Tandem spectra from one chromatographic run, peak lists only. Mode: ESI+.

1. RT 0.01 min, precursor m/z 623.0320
mz = { 289.9428, 331.9559, 393.9719, 455.9875, 475.9907, 477.9910, 540.0056, 541.0051, 558.0148, 623.0323 };
rel_int = { 0.14, 0.19, 0.25, 0.31, 0.23, 0.28, 0.74, 0.17, 0.35, 1.00 };

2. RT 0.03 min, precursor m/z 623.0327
mz = { 393.9687, 411.9827, 413.9736, 455.9922, 475.9947, 477.9926, 478.9979, 540.0077, 558.0198, 623.0320 };
rel_int = { 0.23, 0.08, 0.18, 0.12, 0.16, 0.24, 0.09, 0.82, 0.21, 1.00 };

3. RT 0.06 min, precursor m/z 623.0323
mz = { 331.9506, 393.9734, 415.9704, 455.9875, 475.9952, 477.9914, 540.0074, 541.0046, 558.0168, 623.0355 };
rel_int = { 0.10, 0.14, 0.14, 0.22, 0.14, 0.31, 0.80, 0.15, 0.22, 1.00 };

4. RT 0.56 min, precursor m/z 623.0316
mz = { 290.0172, 331.9542, 353.9507, 393.9732, 457.9828, 475.9921, 477.9862, 540.0061, 558.0160, 623.0309 };
rel_int = { 0.13, 0.15, 0.12, 0.35, 0.14, 0.21, 0.33, 0.68, 0.36, 1.00 };

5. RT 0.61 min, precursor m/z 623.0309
mz = { 331.9507, 393.9705, 455.9838, 457.9810, 475.9931, 477.9879, 540.0052, 541.0088, 558.0149, 623.0310 };
rel_int = { 0.17, 0.19, 0.15, 0.15, 0.16, 0.28, 1.00, 0.20, 0.20, 0.91 };

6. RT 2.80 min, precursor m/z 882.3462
mz = { 116.0718, 262.1215, 328.1146, 502.1725, 585.2125, 589.2338, 621.2344, 622.2400, 676.2535, 882.3496 };
rel_int = { 0.21, 0.32, 0.16, 0.12, 0.11, 0.12, 1.00, 0.15, 0.19, 0.22 };

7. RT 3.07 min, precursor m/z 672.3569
mz = { 197.1308, 226.1173, 244.1292, 245.1303, 261.1227, 262.1026, 342.1317, 359.1566, 360.1608, 504.2432 };
rel_int = { 0.10, 0.22, 0.39, 0.08, 0.08, 0.09, 0.10, 1.00, 0.29, 0.09 };

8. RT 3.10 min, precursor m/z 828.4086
mz = { 242.1501, 276.1159, 341.1416, 341.2175, 471.1787, 488.1988, 489.2019, 490.2022, 587.2676, 828.4100 };
rel_int = { 0.19, 0.07, 0.10, 0.12, 0.10, 1.00, 0.29, 0.07, 0.21, 0.19 };

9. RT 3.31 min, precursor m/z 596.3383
mz = { 155.0813, 185.1638, 200.1369, 215.1387, 226.1556, 228.1367, 254.1485, 369.2159, 370.2161, 383.1943 };
rel_int = { 0.87, 0.20, 0.31, 0.24, 0.31, 0.18, 1.00, 0.42, 0.20, 0.21 };

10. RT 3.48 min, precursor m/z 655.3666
mz = { 187.1404, 199.1052, 215.1396, 227.1027, 245.1155, 326.1692, 327.1724, 328.1807, 344.1808, 441.2334 };
rel_int = { 0.10, 0.11, 0.30, 0.38, 0.09, 1.00, 0.13, 0.08, 0.10, 0.29 };

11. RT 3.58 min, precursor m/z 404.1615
mz = { 141.0708, 174.0546, 186.0908, 213.1008, 214.0863, 215.0923, 231.1127, 232.1207, 239.1106, 243.1105 };
rel_int = { 0.08, 0.27, 0.13, 0.11, 1.00, 0.18, 0.46, 0.10, 0.08, 0.11 };

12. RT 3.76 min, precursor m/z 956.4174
mz = { 213.0777, 255.0882, 257.1497, 271.1553, 289.1615, 290.1642, 291.1160, 333.1297, 433.1975, 637.3350 };
rel_int = { 0.13, 0.18, 0.15, 0.28, 1.00, 0.14, 0.14, 0.14, 0.14, 0.14 };

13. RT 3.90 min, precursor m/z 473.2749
mz = { 120.0793, 183.1468, 217.1333, 218.1339, 229.1543, 230.1526, 231.1545, 245.1278, 370.0840, 376.2191 };
rel_int = { 0.34, 0.20, 0.69, 0.22, 1.00, 0.24, 0.18, 0.34, 0.18, 0.17 };

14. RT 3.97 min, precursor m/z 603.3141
mz = { 86.0981, 171.1169, 187.0876, 198.1246, 229.1584, 255.1514, 272.1767, 273.1785, 301.1765, 342.1299 };
rel_int = { 0.30, 0.26, 0.23, 0.20, 0.24, 0.36, 1.00, 0.32, 0.24, 0.21 };

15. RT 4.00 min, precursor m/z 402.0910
mz = { 182.0822, 197.0702, 210.0788, 211.0871, 213.0882, 223.0824, 227.0807, 241.0439, 242.0422, 277.1442 };
rel_int = { 0.14, 1.00, 0.30, 0.72, 0.17, 0.21, 0.20, 0.84, 0.28, 0.15 };

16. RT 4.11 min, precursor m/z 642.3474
mz = { 195.1617, 202.7967, 203.1035, 226.1054, 229.1575, 300.1552, 301.1611, 360.0028, 405.7281, 627.3337 };
rel_int = { 0.13, 0.13, 0.24, 0.11, 0.13, 1.00, 0.13, 0.11, 0.11, 0.22 };

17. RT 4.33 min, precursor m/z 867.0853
mz = { 96.9267, 148.0586, 243.1352, 246.0635, 247.0760, 394.1516, 425.9128, 491.8787, 610.9901, 644.0054 };
rel_int = { 0.13, 0.15, 0.15, 1.00, 0.21, 0.12, 0.12, 0.15, 0.13, 0.49 };

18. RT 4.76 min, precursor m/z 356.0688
mz = { 179.0590, 207.0557, 225.0722, 237.0298, 253.0475, 255.0431, 273.0523, 281.0163, 287.0401, 299.0281 };
rel_int = { 0.17, 1.00, 0.20, 0.39, 0.38, 0.44, 0.25, 0.17, 0.20, 0.21 };

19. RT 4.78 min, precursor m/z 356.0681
mz = { 207.0555, 208.0597, 220.0353, 225.0646, 226.0728, 237.0278, 253.0455, 255.0443, 269.0226, 273.0553 };
rel_int = { 1.00, 0.27, 0.18, 0.63, 0.23, 0.27, 0.49, 0.33, 0.22, 0.35 };

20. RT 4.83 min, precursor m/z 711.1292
mz = { 207.0559, 208.0596, 219.0229, 225.0640, 255.0408, 263.0117, 265.9910, 281.0193, 299.0332, 435.1042 };
rel_int = { 0.91, 0.41, 0.23, 1.00, 0.21, 0.42, 0.22, 0.33, 0.29, 0.21 };

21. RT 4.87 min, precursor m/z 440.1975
mz = { 174.0512, 207.0519, 211.0871, 212.0896, 221.0749, 223.0879, 236.0932, 237.0993, 279.1501, 338.2363 };
rel_int = { 0.20, 0.17, 1.00, 0.44, 0.17, 0.19, 0.37, 0.15, 0.29, 0.14 };

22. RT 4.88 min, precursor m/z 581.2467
mz = { 207.0599, 211.1310, 225.0662, 244.1130, 253.0465, 255.0479, 263.0120, 269.0276, 299.0346, 357.1888 };
rel_int = { 0.33, 0.59, 0.21, 0.17, 0.33, 0.24, 0.34, 0.16, 0.18, 1.00 };

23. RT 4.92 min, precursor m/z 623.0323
mz = { 123.9961, 331.9574, 351.9578, 352.9468, 413.9835, 475.9904, 477.9886, 540.0061, 558.0174, 623.0311 };
rel_int = { 0.12, 0.19, 0.13, 0.12, 0.12, 0.17, 0.29, 0.55, 0.30, 1.00 };

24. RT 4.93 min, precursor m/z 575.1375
mz = { 95.0900, 141.0942, 211.0862, 255.0503, 353.2281, 354.2335, 365.0589, 414.0901, 414.1385, 458.2156 };
rel_int = { 0.14, 0.13, 0.59, 0.13, 1.00, 0.21, 0.42, 0.27, 0.16, 0.16 };

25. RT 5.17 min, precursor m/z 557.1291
mz = { 66.9778, 187.1369, 268.1511, 281.2298, 324.9808, 366.0869, 367.0948, 368.0984, 495.1162, 557.1252 };
rel_int = { 0.16, 0.16, 0.14, 0.16, 0.17, 0.33, 1.00, 0.17, 0.15, 0.26 };

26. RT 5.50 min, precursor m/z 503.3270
mz = { 159.0692, 162.0559, 242.1522, 244.1700, 245.1732, 246.1724, 260.1649, 261.1682, 262.1680 };
rel_int = { 0.04, 0.03, 0.03, 1.00, 0.22, 0.03, 0.65, 0.15, 0.03 };

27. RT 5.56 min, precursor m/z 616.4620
mz = { 164.9276, 184.0712, 267.0520, 294.0572, 317.2297, 348.1197, 407.1909, 454.1609, 463.1606, 558.0075 };
rel_int = { 0.82, 0.90, 0.82, 0.86, 1.00, 0.82, 0.97, 0.94, 0.83, 0.82 };

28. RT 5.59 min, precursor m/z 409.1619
mz = { 82.0699, 117.0913, 124.1171, 157.0712, 183.0934, 212.0750, 237.1440, 312.1517, 372.2651, 409.1606 };
rel_int = { 0.11, 0.10, 0.09, 0.10, 0.10, 0.11, 0.10, 0.09, 0.10, 1.00 };

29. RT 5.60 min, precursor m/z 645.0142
mz = { 123.1188, 201.1213, 216.1312, 226.9760, 260.1651, 261.1656, 262.1659, 279.0770, 409.1588, 409.3073 };
rel_int = { 0.12, 0.12, 0.18, 0.13, 1.00, 0.15, 0.11, 0.11, 0.16, 0.11 };

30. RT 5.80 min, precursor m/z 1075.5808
mz = { 260.1654, 282.1442, 453.1899, 557.2693, 559.2661, 575.2767, 576.2809, 577.2773, 816.4235, 817.4249 };
rel_int = { 0.77, 0.32, 0.22, 0.42, 0.20, 1.00, 0.49, 0.42, 0.46, 0.34 };

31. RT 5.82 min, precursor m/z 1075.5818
mz = { 260.1631, 282.1472, 453.1960, 557.2676, 558.2719, 575.2766, 576.2784, 816.4219, 817.4233, 818.4240 };
rel_int = { 0.58, 0.34, 0.14, 0.52, 0.27, 1.00, 0.45, 0.31, 0.29, 0.19 };

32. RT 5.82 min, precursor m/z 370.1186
mz = { 146.0600, 162.0568, 174.0563, 175.0594, 197.0712, 198.0739, 209.0715, 209.1040, 210.0738, 260.1643 };
rel_int = { 0.08, 0.16, 0.41, 0.13, 0.23, 0.08, 1.00, 0.07, 0.07, 0.07 };

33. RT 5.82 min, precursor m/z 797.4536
mz = { 256.1708, 258.1846, 260.1643, 261.1680, 282.1465, 283.1499, 541.3019, 557.2709, 575.2746, 576.2766 };
rel_int = { 0.19, 0.16, 1.00, 0.11, 0.68, 0.08, 0.06, 0.19, 0.24, 0.15 };

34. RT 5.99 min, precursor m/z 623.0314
mz = { 311.9447, 331.9529, 351.9679, 393.9678, 475.9907, 477.9872, 540.0059, 541.0109, 558.0193, 623.0312 };
rel_int = { 0.16, 0.26, 0.17, 0.22, 0.36, 0.42, 0.89, 0.17, 0.28, 1.00 };

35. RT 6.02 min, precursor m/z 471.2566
mz = { 102.0918, 211.1318, 239.0872, 242.1318, 301.1247, 325.1963, 326.2042, 329.1534, 454.2787, 471.2551 };
rel_int = { 0.15, 0.29, 0.12, 0.13, 0.13, 1.00, 0.21, 0.17, 0.14, 0.93 };

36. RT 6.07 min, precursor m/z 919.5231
mz = { 171.1478, 304.2345, 437.1895, 471.2611, 472.2527, 473.2573, 493.2367, 614.2379, 678.0012, 841.0724 };
rel_int = { 0.14, 0.14, 0.26, 1.00, 0.44, 0.21, 0.19, 0.16, 0.17, 0.16 };

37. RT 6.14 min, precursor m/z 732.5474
mz = { 117.0930, 175.1351, 184.0701, 292.2114, 437.1944, 438.1908, 439.1979, 591.5352, 715.5124, 732.5538 };
rel_int = { 0.18, 0.08, 0.11, 0.06, 1.00, 0.20, 0.07, 0.13, 0.07, 0.07 };

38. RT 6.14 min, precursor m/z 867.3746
mz = { 44.9789, 169.0142, 312.2596, 417.0411, 437.1961, 438.1996, 453.1676, 454.1680, 455.1627, 767.0699 };
rel_int = { 0.12, 0.10, 0.11, 0.11, 0.23, 0.11, 1.00, 0.29, 0.32, 0.10 };

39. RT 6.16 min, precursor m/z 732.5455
mz = { 117.0908, 118.0902, 175.1340, 184.0704, 233.1750, 299.3095, 316.2849, 323.3043, 437.1935, 438.2000 };
rel_int = { 0.28, 0.10, 0.22, 0.18, 0.24, 0.29, 0.10, 0.17, 1.00, 0.19 };

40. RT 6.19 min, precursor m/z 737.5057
mz = { 306.2801, 323.3065, 324.3074, 325.3135, 437.1944, 438.1952, 439.2020, 479.1639, 644.0085, 737.5059 };
rel_int = { 0.11, 0.56, 0.17, 0.05, 1.00, 0.39, 0.06, 0.04, 0.07, 0.21 };

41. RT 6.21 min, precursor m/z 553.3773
mz = { 270.1843, 271.1891, 272.2007, 284.2011, 285.2045, 286.1831, 286.2086 };
rel_int = { 0.44, 0.07, 0.22, 1.00, 0.16, 0.03, 0.03 };

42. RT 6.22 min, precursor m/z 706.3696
mz = { 105.0739, 151.1489, 181.0816, 270.1892, 274.1805, 357.2920, 437.1933, 438.1964, 576.0052, 584.1058 };
rel_int = { 0.12, 0.11, 0.13, 0.15, 0.12, 0.14, 1.00, 0.26, 0.11, 0.11 };

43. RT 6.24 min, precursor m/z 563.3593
mz = { 272.1992, 273.2032, 288.1966, 289.2002, 290.2028, 292.1656, 293.1699, 294.1830, 295.1825, 373.1268 };
rel_int = { 0.07, 0.09, 0.06, 0.16, 0.05, 0.63, 0.14, 1.00, 0.29, 0.07 };

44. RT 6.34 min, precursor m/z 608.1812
mz = { 288.1946, 321.0345, 349.0268, 367.0348, 368.0351, 403.1509, 421.1765, 491.1548, 507.1348, 608.1787 };
rel_int = { 0.39, 0.22, 0.40, 1.00, 0.56, 0.22, 0.21, 0.19, 0.23, 0.65 };

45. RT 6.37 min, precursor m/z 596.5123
mz = { 242.1195, 243.1444, 270.1850, 271.1899, 272.2001, 273.2064, 288.1912, 308.2954, 325.3232, 326.3245 };
rel_int = { 0.12, 0.12, 0.57, 0.13, 1.00, 0.53, 0.15, 0.21, 0.49, 0.28 };

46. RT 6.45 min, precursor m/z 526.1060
mz = { 128.9926, 211.0862, 236.1838, 237.1257, 260.1710, 325.1885, 365.0600, 366.0605, 367.0576, 457.0290 };
rel_int = { 0.05, 0.13, 0.05, 0.05, 0.05, 0.08, 1.00, 0.22, 0.06, 0.05 };

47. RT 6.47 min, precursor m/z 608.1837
mz = { 260.1635, 349.0240, 351.0260, 367.0348, 368.0448, 421.1710, 491.1572, 503.1807, 507.1312, 608.1807 };
rel_int = { 0.22, 0.53, 0.18, 1.00, 0.13, 0.16, 0.13, 0.23, 0.19, 0.42 };

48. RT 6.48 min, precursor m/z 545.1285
mz = { 248.0836, 265.0416, 276.1591, 349.0650, 349.1038, 350.0655, 351.0625, 384.0805, 385.0842, 394.1250 };
rel_int = { 0.07, 0.09, 0.09, 0.41, 0.07, 0.11, 0.13, 1.00, 0.23, 0.07 };

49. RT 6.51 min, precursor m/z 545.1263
mz = { 162.0589, 214.9621, 282.2704, 287.1864, 338.7440, 349.0628, 350.0660, 384.0765, 385.0869, 386.0746 };
rel_int = { 0.18, 0.13, 0.19, 0.12, 0.15, 0.62, 0.19, 1.00, 0.24, 0.14 };

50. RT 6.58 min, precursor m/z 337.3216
mz = { 120.0459, 126.0340, 126.0988, 160.0437, 161.0499, 163.0235, 180.0511, 186.0584, 190.0313, 202.1091 };
rel_int = { 0.35, 0.22, 0.18, 0.92, 0.28, 0.18, 0.30, 0.66, 1.00, 0.16 };

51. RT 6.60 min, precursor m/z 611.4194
mz = { 208.0445, 282.2814, 286.1851, 296.1969, 297.2050, 297.9662, 298.2146, 299.2171, 314.2110, 315.2147 };
rel_int = { 0.09, 0.07, 0.07, 0.18, 0.08, 0.07, 1.00, 0.24, 0.88, 0.27 };

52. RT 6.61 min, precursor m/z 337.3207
mz = { 146.0195, 158.0609, 160.0430, 163.0185, 171.1244, 180.0490, 186.0577, 190.0300, 205.0505, 322.3085 };
rel_int = { 0.22, 0.22, 0.69, 0.21, 0.19, 0.21, 0.38, 1.00, 0.23, 0.22 };

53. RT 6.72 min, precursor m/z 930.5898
mz = { 216.0614, 282.2807, 313.2738, 314.2776, 393.2383, 436.2797, 454.2926, 455.2965, 456.3004, 499.2912 };
rel_int = { 0.10, 0.07, 0.47, 0.06, 0.10, 0.35, 1.00, 0.19, 0.09, 0.08 };

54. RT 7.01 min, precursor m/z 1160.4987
mz = { 157.1210, 349.0640, 351.0781, 359.2802, 510.1099, 511.1148, 512.1160, 513.3051, 673.3771, 675.3792 };
rel_int = { 0.30, 0.49, 0.16, 0.26, 1.00, 0.56, 0.30, 0.30, 0.45, 0.18 };

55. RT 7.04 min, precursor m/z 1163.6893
mz = { 212.1013, 322.2060, 360.2768, 510.1132, 513.3047, 577.5155, 673.3787, 674.3774, 675.3926, 950.5064 };
rel_int = { 0.13, 0.12, 0.14, 0.18, 0.33, 0.17, 1.00, 0.45, 0.13, 0.12 };

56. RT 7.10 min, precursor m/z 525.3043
mz = { 169.0490, 183.0989, 184.1003, 272.1635, 329.1571, 379.2472, 380.2486, 381.2556, 422.2620, 525.3041 };
rel_int = { 0.12, 0.42, 0.13, 0.10, 0.58, 0.52, 0.19, 0.12, 0.10, 1.00 };

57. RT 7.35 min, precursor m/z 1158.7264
mz = { 171.1378, 341.2661, 359.2771, 360.2787, 464.3131, 482.0137, 482.3234, 482.4065, 483.3272, 484.3271 };
rel_int = { 0.45, 0.37, 0.82, 0.23, 0.14, 0.16, 1.00, 0.25, 0.21, 0.21 };

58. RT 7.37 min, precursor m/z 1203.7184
mz = { 189.1468, 293.1219, 359.2793, 385.3003, 386.2887, 527.3170, 527.4056, 528.3210, 699.3867, 700.3951 };
rel_int = { 0.11, 0.14, 0.14, 0.13, 0.10, 0.39, 0.09, 0.24, 1.00, 0.46 };

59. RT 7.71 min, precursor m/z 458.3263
mz = { 128.0482, 132.0423, 198.0885, 220.9044, 238.1221, 270.1851, 271.1858, 286.1798, 287.1804, 298.1780 };
rel_int = { 0.08, 0.08, 0.10, 0.08, 0.09, 0.77, 0.18, 1.00, 0.12, 0.26 };

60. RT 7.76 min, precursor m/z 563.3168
mz = { 149.0197, 183.0533, 213.0632, 215.1050, 233.1106, 287.1341, 379.1657, 393.1876, 394.1829, 403.2922 };
rel_int = { 0.31, 0.41, 0.21, 0.18, 0.21, 0.17, 1.00, 0.17, 0.19, 0.22 };

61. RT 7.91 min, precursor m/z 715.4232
mz = { 153.1297, 171.1409, 184.0754, 187.0634, 315.1077, 569.3737, 575.5021, 577.5138, 578.5151, 715.4205 };
rel_int = { 0.25, 0.47, 0.21, 0.17, 0.17, 0.29, 0.29, 0.82, 0.30, 1.00 };

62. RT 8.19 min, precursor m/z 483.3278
mz = { 193.0150, 212.1299, 257.0763, 295.1899, 325.2205, 326.9867, 354.3071, 357.0589, 367.0937, 483.3288 };
rel_int = { 0.24, 0.21, 0.18, 0.27, 0.19, 0.18, 0.20, 0.19, 0.18, 1.00 };

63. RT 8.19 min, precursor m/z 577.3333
mz = { 104.9946, 149.0216, 183.0530, 211.0873, 233.1131, 379.1679, 380.1741, 407.2000, 409.1945, 519.2625 };
rel_int = { 0.10, 0.15, 0.10, 0.13, 0.11, 1.00, 0.29, 0.50, 0.09, 0.14 };

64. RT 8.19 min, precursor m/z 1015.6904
mz = { 350.3371, 483.3292, 484.3332, 485.3315, 548.3730, 555.3491, 555.4319, 556.3577, 557.3544, 558.4034 };
rel_int = { 0.05, 1.00, 0.31, 0.06, 0.05, 0.45, 0.06, 0.22, 0.08, 0.06 };

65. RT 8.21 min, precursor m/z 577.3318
mz = { 104.9928, 149.0171, 211.0874, 262.1559, 305.1874, 379.1700, 380.1740, 407.2039, 408.2042, 575.3976 };
rel_int = { 0.13, 0.11, 0.08, 0.07, 0.09, 1.00, 0.19, 0.51, 0.09, 0.09 };

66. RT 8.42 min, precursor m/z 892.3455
mz = { 182.0807, 185.1298, 207.9985, 313.2664, 365.1235, 556.3011, 563.2004, 776.5293, 890.3450, 892.3447 };
rel_int = { 0.15, 0.18, 0.16, 0.18, 0.18, 0.17, 0.16, 0.17, 0.48, 1.00 };

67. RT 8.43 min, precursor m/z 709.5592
mz = { 181.1565, 199.1710, 209.1870, 239.0907, 257.1064, 353.2662, 354.2708, 355.2720, 379.2824, 380.2836 };
rel_int = { 0.11, 0.14, 0.07, 0.10, 0.07, 0.98, 0.29, 0.07, 1.00, 0.28 };

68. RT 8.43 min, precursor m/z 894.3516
mz = { 308.2270, 387.2876, 511.2168, 572.5706, 693.4505, 836.6735, 890.3449, 891.3500, 892.3482, 894.3536 };
rel_int = { 0.10, 0.09, 0.10, 0.11, 0.10, 0.10, 0.10, 0.21, 0.37, 1.00 };

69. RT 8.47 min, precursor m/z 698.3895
mz = { 153.1324, 184.0755, 328.1053, 329.1092, 356.1038, 357.1105, 400.0983, 401.0915, 503.2433, 535.3559 };
rel_int = { 0.11, 0.13, 0.21, 0.16, 1.00, 0.18, 0.43, 0.21, 0.08, 0.11 };

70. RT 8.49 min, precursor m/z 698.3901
mz = { 184.0729, 248.9693, 261.1080, 286.1883, 311.2742, 314.1672, 356.1012, 357.1041, 358.1153, 400.1010 };
rel_int = { 0.16, 0.13, 0.12, 0.13, 0.12, 0.13, 1.00, 0.37, 0.17, 0.36 };

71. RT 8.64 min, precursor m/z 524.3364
mz = { 135.1161, 140.0689, 171.1392, 240.2797, 243.2190, 288.1944, 289.2029, 290.2033, 384.3549, 394.3570 };
rel_int = { 0.06, 0.06, 0.05, 0.06, 0.05, 1.00, 0.15, 0.11, 0.06, 0.05 };

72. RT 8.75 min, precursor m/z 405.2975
mz = { 97.1070, 98.9808, 110.0735, 120.0460, 139.0241, 182.0843, 184.0740, 198.0717, 238.1494, 264.2666 };
rel_int = { 0.37, 0.61, 0.43, 0.43, 0.40, 0.37, 1.00, 0.42, 0.37, 0.94 };

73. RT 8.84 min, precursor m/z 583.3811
mz = { 187.0572, 239.1609, 267.1905, 283.2662, 385.2206, 386.2249, 397.3674, 437.3229, 438.3298, 583.3801 };
rel_int = { 0.05, 0.20, 0.05, 0.05, 0.19, 0.13, 0.12, 0.29, 0.05, 1.00 };

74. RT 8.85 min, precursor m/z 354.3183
mz = { 99.0597, 103.1006, 159.0681, 160.0724, 172.0799, 184.0795, 186.0966, 189.1352, 193.1117, 215.0904 };
rel_int = { 0.59, 0.73, 1.00, 0.67, 0.58, 0.59, 0.56, 0.83, 0.65, 0.61 };

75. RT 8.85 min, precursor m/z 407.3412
mz = { 121.0869, 123.1157, 125.0007, 166.0654, 175.1470, 182.0815, 184.0731, 250.1740, 264.2671, 407.3411 };
rel_int = { 0.08, 0.07, 0.12, 0.08, 0.07, 0.17, 0.33, 0.09, 0.10, 1.00 };

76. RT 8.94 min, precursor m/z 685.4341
mz = { 86.0979, 184.0700, 239.2456, 260.1711, 307.1475, 369.3480, 381.3131, 393.2482, 636.3414, 685.4340 };
rel_int = { 0.16, 0.17, 0.15, 0.15, 0.16, 0.15, 0.14, 0.16, 0.14, 1.00 };

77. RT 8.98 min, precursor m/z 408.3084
mz = { 150.0462, 174.0506, 182.0832, 182.1048, 184.0736, 250.1769, 264.2728, 266.1807, 292.3176, 360.3193 };
rel_int = { 0.48, 0.61, 0.61, 0.43, 0.82, 1.00, 0.79, 0.55, 0.42, 0.43 };

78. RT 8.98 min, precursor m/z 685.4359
mz = { 184.0759, 184.0980, 193.1449, 236.0737, 242.2824, 267.1459, 288.1691, 288.1947, 309.1629, 685.4350 };
rel_int = { 0.24, 0.12, 0.11, 0.11, 0.11, 0.13, 0.14, 0.11, 0.11, 1.00 };

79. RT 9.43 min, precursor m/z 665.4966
mz = { 109.1013, 191.1805, 236.0947, 255.0781, 264.2689, 265.2729, 286.1770, 337.2745, 353.2262, 665.4957 };
rel_int = { 0.17, 0.19, 0.16, 0.17, 0.42, 0.19, 0.25, 0.16, 0.34, 1.00 };

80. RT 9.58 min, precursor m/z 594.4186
mz = { 142.9371, 194.0826, 289.1924, 310.3088, 450.2630, 537.3056, 545.1380, 579.4165, 592.4042, 594.4180 };
rel_int = { 0.10, 0.09, 0.09, 0.24, 0.09, 0.13, 0.09, 0.09, 0.10, 1.00 };

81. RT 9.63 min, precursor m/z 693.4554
mz = { 264.2653, 293.0998, 437.2165, 505.3446, 518.4785, 550.4949, 691.4205, 691.4557, 691.5103, 693.4521 };
rel_int = { 0.16, 0.15, 0.15, 0.19, 0.15, 0.14, 0.16, 0.20, 0.93, 1.00 };

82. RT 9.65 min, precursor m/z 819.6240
mz = { 184.0729, 185.0796, 421.3064, 422.3089, 423.3197, 424.3278, 439.3174, 440.3220, 462.3391, 817.6108 };
rel_int = { 0.48, 0.05, 1.00, 0.22, 0.06, 0.04, 0.15, 0.11, 0.03, 0.04 };

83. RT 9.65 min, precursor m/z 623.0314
mz = { 211.0867, 311.9460, 351.9600, 415.9764, 475.9963, 477.9872, 540.0050, 541.0058, 558.0157, 623.0285 };
rel_int = { 0.20, 0.21, 0.19, 0.23, 0.22, 0.24, 1.00, 0.22, 0.34, 0.81 };

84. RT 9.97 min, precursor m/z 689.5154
mz = { 203.1220, 282.2771, 293.2086, 319.2079, 407.2343, 505.3499, 686.4312, 687.4540, 687.6138, 689.5149 };
rel_int = { 0.16, 0.15, 0.14, 0.15, 0.15, 0.19, 0.23, 0.15, 0.19, 1.00 };

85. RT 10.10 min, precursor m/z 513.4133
mz = { 174.1227, 230.1195, 256.2668, 274.2662, 336.7936, 345.1700, 360.3498, 496.4928, 511.2846, 513.4112 };
rel_int = { 0.10, 0.11, 0.20, 0.12, 0.11, 0.11, 0.11, 0.13, 0.11, 1.00 };

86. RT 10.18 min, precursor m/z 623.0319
mz = { 211.0860, 393.9748, 413.9798, 435.9733, 475.9922, 477.9839, 479.0096, 540.0070, 558.0113, 623.0345 };
rel_int = { 0.19, 0.26, 0.21, 0.17, 0.21, 0.17, 0.17, 0.93, 0.38, 1.00 };

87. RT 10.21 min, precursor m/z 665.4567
mz = { 252.2631, 253.2676, 264.2656, 282.2772, 283.2825, 477.3223, 495.2640, 551.3261, 607.3856, 665.4551 };
rel_int = { 0.31, 0.28, 1.00, 0.44, 0.30, 0.30, 0.24, 0.67, 0.40, 0.63 };

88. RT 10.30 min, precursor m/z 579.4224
mz = { 109.0995, 215.1751, 295.2377, 381.2602, 391.2785, 409.2885, 410.2874, 411.2844, 576.5664, 579.4229 };
rel_int = { 0.14, 0.13, 0.15, 0.20, 0.15, 0.49, 0.17, 0.15, 0.18, 1.00 };

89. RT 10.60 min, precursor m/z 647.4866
mz = { 144.0947, 262.2538, 264.2705, 268.3042, 313.2712, 335.2209, 400.3965, 607.3947, 645.4716, 647.4879 };
rel_int = { 0.23, 0.35, 1.00, 0.25, 0.26, 0.57, 0.24, 0.34, 0.80, 0.90 };

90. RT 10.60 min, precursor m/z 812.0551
mz = { 87.0439, 145.0854, 184.0727, 200.1232, 203.1296, 229.1437, 233.1735, 258.1648, 261.1702, 316.2111 };
rel_int = { 0.26, 0.22, 1.00, 0.26, 0.43, 0.30, 0.25, 0.27, 0.25, 0.25 };

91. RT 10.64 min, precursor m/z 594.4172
mz = { 211.0854, 212.0909, 310.3079, 311.3124, 313.2061, 327.3298, 328.3397, 579.4014, 580.3787, 594.4167 };
rel_int = { 0.65, 0.15, 0.25, 0.13, 0.08, 0.08, 0.12, 0.10, 0.08, 1.00 };

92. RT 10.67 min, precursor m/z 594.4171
mz = { 211.0853, 212.0904, 264.2673, 310.3128, 311.3112, 327.3471, 328.3427, 423.3276, 591.4669, 594.4180 };
rel_int = { 0.61, 0.14, 0.19, 0.34, 0.21, 0.13, 0.11, 0.11, 0.11, 1.00 };

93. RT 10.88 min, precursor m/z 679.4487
mz = { 493.2510, 494.2518, 549.3121, 550.3140, 551.3299, 605.3767, 606.3781, 661.4365, 662.4426, 677.4061 };
rel_int = { 0.22, 0.36, 1.00, 0.23, 0.33, 0.46, 0.62, 0.82, 0.34, 0.48 };

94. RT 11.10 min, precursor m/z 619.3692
mz = { 264.2720, 371.9592, 475.9842, 540.0090, 541.0043, 558.0203, 616.5538, 617.4642, 617.5542, 619.3699 };
rel_int = { 0.25, 0.35, 0.28, 0.40, 0.32, 0.25, 0.39, 0.23, 0.42, 1.00 };

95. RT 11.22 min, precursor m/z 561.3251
mz = { 281.2922, 282.2769, 294.3261, 310.3094, 457.2733, 532.8022, 558.4906, 559.3755, 559.5132, 561.3278 };
rel_int = { 0.23, 0.57, 0.16, 0.21, 0.30, 0.16, 0.19, 0.78, 0.62, 1.00 };

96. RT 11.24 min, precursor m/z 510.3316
mz = { 88.0771, 246.2163, 256.2684, 260.1637, 260.2121, 282.3069, 283.2625, 286.1774, 339.2560, 510.3334 };
rel_int = { 0.18, 0.17, 0.39, 0.60, 0.17, 0.17, 0.42, 0.18, 0.18, 1.00 };

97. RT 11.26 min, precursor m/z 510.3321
mz = { 102.0916, 121.0998, 256.2542, 283.2647, 309.1622, 314.2194, 424.7968, 455.8004, 508.5448, 510.3335 };
rel_int = { 0.15, 0.13, 0.13, 0.13, 0.12, 0.16, 0.18, 0.13, 0.14, 1.00 };

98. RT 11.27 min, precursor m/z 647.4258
mz = { 252.2714, 253.2713, 264.2675, 535.2939, 535.3270, 546.2373, 591.3540, 592.3574, 628.8906, 647.4226 };
rel_int = { 0.17, 0.24, 1.00, 0.42, 0.19, 0.17, 0.30, 0.26, 0.17, 0.51 };

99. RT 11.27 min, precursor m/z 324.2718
mz = { 100.0154, 100.0990, 112.0242, 180.0501, 186.0582, 188.0865, 192.0272, 230.0916, 239.0912, 324.2699 };
rel_int = { 0.13, 0.15, 0.12, 0.20, 0.11, 0.16, 0.15, 0.12, 0.13, 1.00 };

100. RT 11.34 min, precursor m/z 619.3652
mz = { 181.9491, 247.9319, 262.2565, 289.9493, 382.3112, 540.0016, 558.0049, 573.3979, 617.4027, 619.3647 };
rel_int = { 0.28, 0.32, 0.72, 0.43, 0.31, 0.59, 0.57, 0.29, 0.28, 1.00 };

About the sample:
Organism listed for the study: Homo sapiens
MS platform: maXis
Preparation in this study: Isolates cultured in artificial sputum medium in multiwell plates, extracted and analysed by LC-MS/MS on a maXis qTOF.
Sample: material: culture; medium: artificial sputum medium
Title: CF Strains ASM Media
Repository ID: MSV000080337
